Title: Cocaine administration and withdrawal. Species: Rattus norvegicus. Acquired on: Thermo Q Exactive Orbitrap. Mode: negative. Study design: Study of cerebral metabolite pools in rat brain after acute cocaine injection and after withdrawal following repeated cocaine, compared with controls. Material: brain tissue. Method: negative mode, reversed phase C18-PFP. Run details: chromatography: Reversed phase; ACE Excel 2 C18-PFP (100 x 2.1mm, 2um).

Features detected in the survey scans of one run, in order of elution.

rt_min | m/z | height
2.21 | 538.2 | 2.1e4
2.21 | 464.0 | 2.0e4
2.21 | 610.4 | 1.7e4
2.21 | 926.5 | 1.1e4
2.21 | 458.2 | 1.0e4
2.21 | 505.2 | 9.4e3
2.21 | 875.3 | 8.8e3
2.21 | 444.2 | 8.4e3
2.21 | 861.6 | 8.3e3
2.21 | 733.0 | 8.0e3
2.21 | 554.2 | 7.8e3
2.21 | 979.1 | 6.3e3
2.21 | 704.3 | 6.3e3
2.21 | 656.2 | 6.2e3
2.21 | 794.5 | 6.1e3
2.21 | 330.2 | 5.9e3
2.21 | 743.0 | 5.7e3
2.21 | 529.3 | 5.7e3
2.21 | 555.3 | 5.7e3
2.21 | 923.4 | 5.7e3
2.21 | 798.6 | 5.7e3
2.21 | 292.2 | 5.6e3
2.21 | 510.2 | 5.6e3
2.21 | 276.1 | 5.1e3
2.21 | 899.3 | 5.0e3
2.22 | 552.2 | 4.2e4
2.22 | 260.2 | 3.1e4
2.22 | 970.4 | 8.9e3
2.22 | 527.0 | 6.3e3
2.22 | 886.2 | 6.2e3
2.22 | 265.2 | 5.9e3
2.22 | 607.3 | 5.6e3
2.22 | 502.3 | 5.5e3
2.22 | 263.1 | 5.4e3
2.23 | 297.1 | 2.4e4
2.23 | 957.0 | 5.2e3
2.24 | 654.1 | 1.5e4
2.24 | 560.3 | 5.3e3
2.24 | 712.9 | 2.0e4
2.24 | 712.2 | 7.4e3
2.25 | 582.2 | 7.7e3
2.25 | 461.2 | 6.3e3
2.25 | 962.4 | 6.2e3
2.25 | 737.3 | 5.4e3
2.26 | 894.0 | 7.0e3
2.26 | 217.1 | 5.2e3
2.27 | 367.2 | 1.1e4
2.27 | 717.1 | 6.3e3
2.27 | 732.6 | 5.9e3
2.27 | 380.2 | 5.9e3
2.27 | 607.9 | 1.7e4
2.27 | 455.2 | 1.6e4
2.28 | 756.1 | 1.4e4
2.28 | 701.4 | 1.4e4
2.28 | 521.2 | 1.2e4
2.28 | 282.2 | 1.2e4
2.28 | 271.2 | 1.0e4
2.29 | 172.1 | 3.5e4
2.29 | 784.2 | 2.5e4
2.29 | 192.1 | 1.9e4
2.29 | 828.0 | 7.8e3
2.29 | 563.2 | 7.5e3
2.29 | 868.4 | 5.8e3
2.30 | 423.2 | 4.4e4
2.31 | 450.3 | 9.8e3
2.31 | 806.2 | 5.1e3
2.31 | 269.2 | 6.1e3
2.31 | 830.9 | 6.0e3
2.33 | 299.0 | 1.3e4
2.33 | 416.1 | 8.7e3
2.33 | 550.3 | 6.0e3
2.34 | 864.4 | 7.5e3
2.34 | 373.2 | 5.8e3
2.35 | 833.7 | 2.0e4
2.35 | 358.0 | 1.5e4
2.35 | 398.2 | 9.2e3
2.35 | 376.2 | 8.5e3
2.35 | 616.9 | 7.8e3
2.35 | 659.3 | 5.2e3
2.35 | 258.1 | 2.3e4
2.36 | 477.2 | 5.3e3
2.37 | 221.1 | 8.1e3
2.37 | 393.2 | 6.6e3
2.37 | 971.5 | 6.4e3
2.38 | 468.1 | 5.8e3
2.38 | 707.1 | 5.3e3
2.38 | 122.0 | 4.0e4
2.38 | 248.0 | 2.1e4
2.38 | 330.2 | 1.1e4
2.38 | 272.2 | 7.3e3
2.38 | 308.2 | 5.8e3
2.39 | 389.1 | 4.1e4
2.39 | 492.2 | 3.3e4
2.39 | 310.2 | 6.6e3
2.39 | 958.1 | 5.9e3
2.40 | 326.1 | 1.7e4
2.40 | 325.1 | 1.3e4
2.40 | 960.1 | 1.0e4
2.40 | 383.2 | 9.4e3
2.40 | 222.0 | 6.2e3
2.40 | 484.1 | 5.9e3
2.40 | 163.0 | 5.0e3
2.41 | 444.2 | 1.9e4
2.41 | 466.2 | 6.2e3
2.42 | 729.0 | 9.0e3
2.42 | 458.3 | 8.3e3
2.42 | 875.6 | 5.8e3
2.42 | 572.2 | 1.5e4
2.42 | 852.2 | 5.0e3
2.43 | 370.2 | 1.2e4
2.43 | 983.5 | 7.6e3
2.43 | 463.3 | 7.6e3
2.44 | 322.1 | 3.3e4
2.44 | 260.1 | 3.1e4
2.44 | 797.2 | 7.2e3
2.44 | 989.8 | 7.1e3
2.44 | 919.4 | 6.5e3
2.44 | 583.1 | 5.5e3
2.45 | 580.2 | 1.6e4
2.45 | 314.2 | 1.2e4
2.45 | 327.2 | 5.7e3
2.45 | 288.2 | 5.2e3
2.45 | 602.2 | 5.1e3
2.46 | 231.1 | 4.7e4
2.46 | 192.1 | 1.7e4
2.46 | 165.1 | 8.4e3
2.46 | 194.9 | 7.4e3
2.46 | 359.1 | 5.2e3
2.46 | 523.1 | 1.3e4
2.46 | 283.2 | 8.4e3
2.46 | 486.0 | 7.5e3
2.47 | 275.1 | 1.8e4
2.47 | 549.2 | 8.4e3
2.47 | 468.2 | 6.0e3
2.48 | 222.1 | 2.5e4
2.48 | 446.2 | 1.7e4
2.49 | 227.2 | 9.8e3
2.49 | 284.2 | 6.6e3
2.49 | 658.0 | 5.5e3
2.49 | 351.1 | 1.2e4
2.49 | 833.1 | 1.0e4
2.49 | 206.1 | 1.0e4
2.49 | 657.2 | 5.1e3
2.50 | 776.7 | 2.5e4
2.51 | 280.1 | 6.7e3
2.51 | 279.2 | 6.6e3
2.52 | 450.2 | 1.3e4
2.53 | 245.2 | 1.7e4
2.53 | 823.0 | 6.0e3
2.53 | 472.2 | 5.3e3
2.54 | 702.4 | 1.2e4
2.54 | 716.2 | 1.0e4
2.54 | 954.7 | 9.3e3
2.54 | 405.0 | 8.2e3
2.54 | 856.6 | 8.1e3
2.54 | 286.1 | 6.2e3
2.54 | 571.3 | 5.7e3
2.54 | 749.4 | 5.2e3
2.54 | 822.3 | 5.1e3
2.54 | 417.3 | 5.1e3
2.54 | 661.6 | 9.3e3
2.55 | 126.1 | 1.6e4
2.55 | 549.2 | 9.0e3
2.56 | 578.2 | 7.4e3
2.56 | 767.3 | 6.1e3
2.57 | 144.0 | 3.0e4
2.57 | 214.1 | 1.2e4
2.57 | 145.0 | 6.5e3
2.57 | 981.2 | 3.8e4
2.57 | 389.2 | 1.2e4
2.57 | 427.3 | 6.8e3
2.58 | 576.2 | 3.1e4
2.58 | 869.6 | 8.6e3
2.58 | 372.2 | 5.8e3
2.58 | 598.2 | 5.8e3
2.59 | 309.1 | 3.4e4
2.59 | 215.1 | 1.5e4
2.59 | 259.0 | 1.2e4
2.59 | 566.3 | 1.0e4
2.59 | 302.1 | 6.8e3
2.59 | 173.1 | 5.3e3
2.59 | 814.3 | 5.3e3
2.60 | 265.1 | 8.2e3
2.61 | 436.2 | 8.3e3
2.61 | 478.1 | 6.0e3
2.61 | 286.9 | 5.4e3
2.61 | 780.9 | 5.0e3
2.61 | 512.0 | 5.2e3
2.62 | 717.1 | 6.4e3
2.62 | 858.1 | 6.3e3
2.63 | 271.1 | 1.6e4
2.63 | 858.7 | 5.1e3
2.64 | 411.1 | 1.7e4
2.64 | 428.9 | 1.0e4
2.64 | 214.1 | 8.3e3
2.64 | 801.1 | 7.7e3
2.64 | 503.1 | 6.0e3
2.64 | 451.1 | 5.7e3
2.64 | 803.0 | 5.3e3
2.64 | 755.0 | 4.3e4
